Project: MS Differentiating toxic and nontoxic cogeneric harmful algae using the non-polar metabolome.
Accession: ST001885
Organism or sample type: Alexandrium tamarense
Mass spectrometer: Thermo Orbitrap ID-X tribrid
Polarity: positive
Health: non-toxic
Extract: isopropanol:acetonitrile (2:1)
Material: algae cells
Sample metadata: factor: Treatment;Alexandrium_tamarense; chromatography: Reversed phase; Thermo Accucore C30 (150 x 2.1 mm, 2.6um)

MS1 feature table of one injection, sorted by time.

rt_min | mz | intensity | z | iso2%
8.03 | 1114.900 | 3.1e5 | 1 | 35
8.04 | 896.770 | 2.8e6 | - | -
8.04 | 1697.460 | 4.3e5 | 1 | 58
8.04 | 901.725 | 3.5e5 | 1 | -
8.04 | 873.774 | 1.3e6 | 1 | -
8.04 | 865.669 | 5.7e5 | 1 | -
8.04 | 1676.400 | 5.0e5 | 1 | 71
8.04 | 1702.415 | 4.3e5 | 1 | 83
8.04 | 1887.168 | 4.3e5 | 1 | -
8.04 | 886.786 | 3.6e5 | 1 | -
8.04 | 859.758 | 3.3e5 | 1 | -
8.05 | 872.771 | 1.5e6 | - | -
8.05 | 1022.817 | 9.3e5 | 1 | 26
8.05 | 856.739 | 5.2e5 | 1 | -
8.05 | 1189.920 | 5.0e5 | - | -
8.05 | 1671.445 | 4.3e5 | 1 | 81
8.05 | 1500.124 | 4.2e5 | 1 | 40
8.05 | 900.802 | 3.9e5 | 1 | -
8.05 | 1155.835 | 3.4e5 | 1 | 35
8.06 | 972.802 | 1.9e6 | 1 | 25
8.06 | 1139.904 | 4.5e5 | - | -
8.06 | 906.791 | 3.8e5 | 1 | 27
8.07 | 908.770 | 8.8e5 | 1 | -
8.07 | 1205.851 | 7.7e5 | 1 | 50
8.07 | 899.710 | 7.2e5 | 1 | -
8.07 | 964.833 | 6.5e5 | 1 | -
8.07 | 858.755 | 6.0e5 | - | -
8.07 | 978.849 | 5.8e5 | 1 | -
8.07 | 1626.384 | 5.3e5 | 1 | 59
8.07 | 1621.428 | 5.2e5 | 1 | 70
8.07 | 1747.477 | 3.6e5 | 1 | -
8.07 | 301.141 | 3.3e5 | - | -
8.08 | 822.755 | 2.7e6 | 1 | 16
8.08 | 492.405 | 2.3e6 | - | -
8.08 | 832.739 | 1.9e6 | 1 | 15
8.08 | 882.755 | 1.6e6 | 1 | -
8.08 | 1720.466 | 1.4e6 | 1 | -
8.08 | 956.807 | 1.1e6 | 1 | 26
8.08 | 948.792 | 1.1e6 | 1 | -
8.08 | 951.741 | 5.6e5 | - | -
8.08 | 821.734 | 3.6e5 | - | -
8.08 | 902.818 | 3.2e5 | - | -
8.09 | 797.733 | 1.3e6 | - | -
8.09 | 1550.352 | 1.2e6 | 1 | 51
8.09 | 1576.368 | 8.2e5 | 1 | 55
8.09 | 1571.413 | 8.2e5 | 1 | 49
8.09 | 815.653 | 4.5e5 | 1 | -
8.09 | 523.472 | 3.8e5 | 1 | -
8.09 | 495.441 | 3.4e5 | 1 | -
8.09 | 836.770 | 3.3e5 | 1 | -
8.10 | 996.802 | 1.4e6 | 1 | 20
8.10 | 1545.397 | 1.1e6 | 1 | 68
8.10 | 850.786 | 4.6e5 | 1 | -
8.10 | 1519.382 | 4.6e5 | 1 | 48
8.10 | 1524.337 | 4.2e5 | 1 | -
8.11 | 1188.916 | 6.7e5 | - | -
8.12 | 922.786 | 1.9e6 | 1 | 22
8.12 | 1482.272 | 1.2e6 | 1 | 51
8.12 | 1456.257 | 1.2e6 | 1 | 54
8.13 | 1451.302 | 2.3e6 | 1 | 51
8.13 | 1477.317 | 2.0e6 | 1 | 62
8.13 | 928.776 | 4.1e5 | - | -
8.15 | 730.654 | 6.9e5 | - | -
8.15 | 705.930 | 4.8e5 | - | -
8.15 | 695.385 | 4.6e5 | - | -
8.15 | 1090.904 | 1.7e6 | 1 | 42
8.15 | 1074.848 | 9.6e5 | 1 | -
8.15 | 1405.153 | 5.1e5 | 1 | -
8.16 | 742.674 | 2.6e6 | 1 | -
8.16 | 1508.288 | 2.4e6 | 1 | 40
8.16 | 825.694 | 1.8e6 | - | -
8.16 | 1530.352 | 1.8e6 | - | -
8.16 | 413.308 | 1.1e6 | - | -
8.16 | 849.774 | 7.8e5 | - | -
8.16 | 1553.348 | 6.8e5 | 1 | -
8.16 | 361.222 | 6.6e5 | - | -
8.16 | 714.643 | 6.3e5 | 1 | -
8.16 | 773.570 | 5.4e5 | - | -
8.16 | 876.802 | 4.6e5 | - | -
8.16 | 1623.444 | 4.2e5 | 1 | -
8.16 | 827.701 | 4.2e5 | - | -
8.17 | 741.654 | 1.9e6 | 1 | 19
8.17 | 173.448 | 1.4e6 | - | -
8.17 | 848.771 | 7.2e5 | - | -
8.17 | 731.658 | 5.5e5 | - | -
8.17 | 1850.967 | 3.9e5 | - | -
8.17 | 893.682 | 3.1e5 | - | -
8.18 | 726.643 | 2.2e6 | 1 | -
8.18 | 721.557 | 1.3e6 | 1 | -
8.18 | 1095.860 | 8.5e5 | - | -
8.18 | 1662.498 | 5.2e5 | - | -
8.18 | 1118.911 | 5.2e5 | - | -
8.18 | 1732.430 | 4.6e5 | - | -
8.19 | 826.698 | 1.0e6 | - | -
8.19 | 1404.149 | 4.1e5 | - | -
8.20 | 1584.098 | 5.4e5 | 1 | 96
8.21 | 1795.485 | 1.9e6 | 1 | -
8.21 | 1627.055 | 1.8e6 | 1 | 68
8.21 | 1555.362 | 6.5e5 | - | -
8.21 | 1096.863 | 6.3e5 | - | -
8.21 | 708.581 | 4.2e5 | - | -
8.21 | 1114.901 | 4.2e5 | 1 | -
8.21 | 1559.085 | 3.9e5 | - | -
8.21 | 1202.911 | 3.1e5 | 1 | -
8.22 | 1556.367 | 1.1e6 | 1 | -
8.22 | 1794.485 | 1.1e6 | - | -
8.22 | 1560.319 | 5.1e5 | 1 | -
8.22 | 1191.935 | 4.5e5 | - | -
8.22 | 1822.496 | 4.3e5 | 1 | 99
8.22 | 1214.932 | 3.3e5 | - | -
8.22 | 1089.889 | 3.2e5 | - | -
8.24 | 877.726 | 2.6e6 | 1 | 21
8.24 | 1529.349 | 1.6e6 | 1 | 72
8.24 | 1534.304 | 1.3e6 | 1 | 56
8.24 | 1606.383 | 4.9e5 | 1 | -
8.24 | 1581.370 | 3.4e5 | - | -
8.25 | 1100.864 | 3.1e6 | 1 | 31
8.25 | 904.775 | 1.1e6 | 1 | -
8.25 | 900.802 | 1.1e6 | 1 | -
8.25 | 972.802 | 5.3e5 | 1 | -
8.25 | 1706.446 | 4.9e5 | 1 | 84
8.25 | 1585.323 | 3.2e5 | - | -
8.26 | 949.804 | 2.3e6 | 1 | -
8.26 | 1140.916 | 7.8e5 | - | -
8.26 | 928.833 | 3.7e5 | - | -
8.26 | 829.727 | 3.3e5 | - | -
8.27 | 902.817 | 2.0e6 | 1 | -
8.27 | 1701.490 | 1.5e6 | 1 | 94
8.27 | 551.503 | 1.2e6 | 1 | -
8.27 | 1756.462 | 1.0e6 | 1 | 87
8.27 | 888.802 | 8.9e5 | - | -
8.27 | 173.448 | 7.9e5 | - | -
8.27 | 1733.457 | 6.7e5 | - | -
8.27 | 1579.364 | 5.7e5 | 1 | -
8.27 | 1646.278 | 3.7e5 | 1 | -
8.27 | 811.713 | 3.4e5 | - | -
8.27 | 951.820 | 1.5e6 | - | -
8.27 | 1680.431 | 1.3e6 | 1 | 90
8.27 | 573.488 | 8.0e5 | 1 | -
8.27 | 1828.541 | 6.4e5 | 1 | -
8.27 | 978.848 | 5.9e5 | 1 | -
8.27 | 888.785 | 4.1e5 | - | -
8.27 | 1166.932 | 3.4e5 | - | -
8.28 | 1801.522 | 2.3e6 | 1 | 97
8.28 | 952.833 | 1.4e6 | 1 | -
8.28 | 782.724 | 7.0e5 | 1 | -
8.28 | 1806.478 | 6.7e5 | 1 | 86
8.28 | 1141.920 | 5.7e5 | - | -
8.28 | 1216.947 | 5.0e5 | 1 | -
8.28 | 937.796 | 4.5e5 | - | -
8.28 | 910.786 | 4.4e5 | 1 | -
8.28 | 887.782 | 4.4e5 | - | -
8.29 | 1730.446 | 2.3e6 | 1 | 72
8.29 | 1781.465 | 2.0e6 | 1 | 21
8.29 | 173.449 | 9.1e5 | - | -
8.29 | 938.817 | 7.1e5 | 1 | -
8.29 | 808.739 | 6.4e5 | 1 | -
8.29 | 970.716 | 3.7e5 | - | -
8.30 | 1780.462 | 1.1e6 | - | -
8.30 | 867.684 | 6.3e5 | 1 | -
8.30 | 1050.849 | 4.5e5 | 1 | -
8.30 | 1598.113 | 4.0e5 | - | -
8.31 | 925.805 | 2.5e6 | 1 | -
8.31 | 1152.895 | 1.4e6 | 1 | 48
8.31 | 871.758 | 1.1e6 | - | -
8.31 | 954.839 | 4.5e5 | - | -
8.32 | 917.700 | 8.4e5 | 1 | -
8.32 | 338.342 | 5.3e5 | - | -
8.32 | 1190.932 | 5.2e5 | - | -
8.32 | 969.713 | 5.0e5 | - | -
8.36 | 974.817 | 3.0e6 | 1 | 19
8.36 | 1868.504 | 6.7e5 | 1 | -
8.36 | 834.755 | 6.6e5 | 1 | -
8.37 | 953.757 | 1.8e6 | 1 | 22
8.37 | 1018.880 | 1.1e6 | 1 | 25
8.37 | 1032.896 | 7.9e5 | 1 | 28
8.37 | 1192.948 | 5.0e5 | 1 | 41
8.37 | 998.817 | 4.6e5 | 1 | -
8.37 | 979.773 | 4.4e5 | 1 | -
8.37 | 714.643 | 3.4e5 | 1 | -
8.38 | 1142.932 | 5.1e5 | 1 | -
8.38 | 226.951 | 4.6e5 | - | -
8.40 | 301.141 | 6.2e5 | 1 | -
8.40 | 393.298 | 3.7e5 | 1 | -
8.41 | 413.266 | 1.9e6 | 1 | 4
8.41 | 903.741 | 9.6e5 | 1 | 25
8.41 | 929.757 | 6.7e5 | 1 | 20
8.41 | 1005.788 | 6.0e5 | 1 | 26
8.41 | 1070.911 | 3.1e5 | 1 | 38
8.42 | 1000.833 | 3.0e6 | 1 | 28
8.42 | 877.726 | 9.3e5 | 1 | 20
8.42 | 942.849 | 7.0e5 | 1 | -
8.42 | 956.864 | 5.6e5 | 1 | 29
8.42 | 968.864 | 5.3e5 | 1 | 25
8.42 | 982.880 | 4.7e5 | 1 | 30
8.42 | 732.600 | 4.1e5 | 1 | 13
8.42 | 994.880 | 3.3e5 | 1 | 29
8.42 | 1095.856 | 3.2e5 | - | -
8.45 | 860.770 | 4.4e5 | 1 | -
8.45 | 859.715 | 4.2e5 | 1 | -
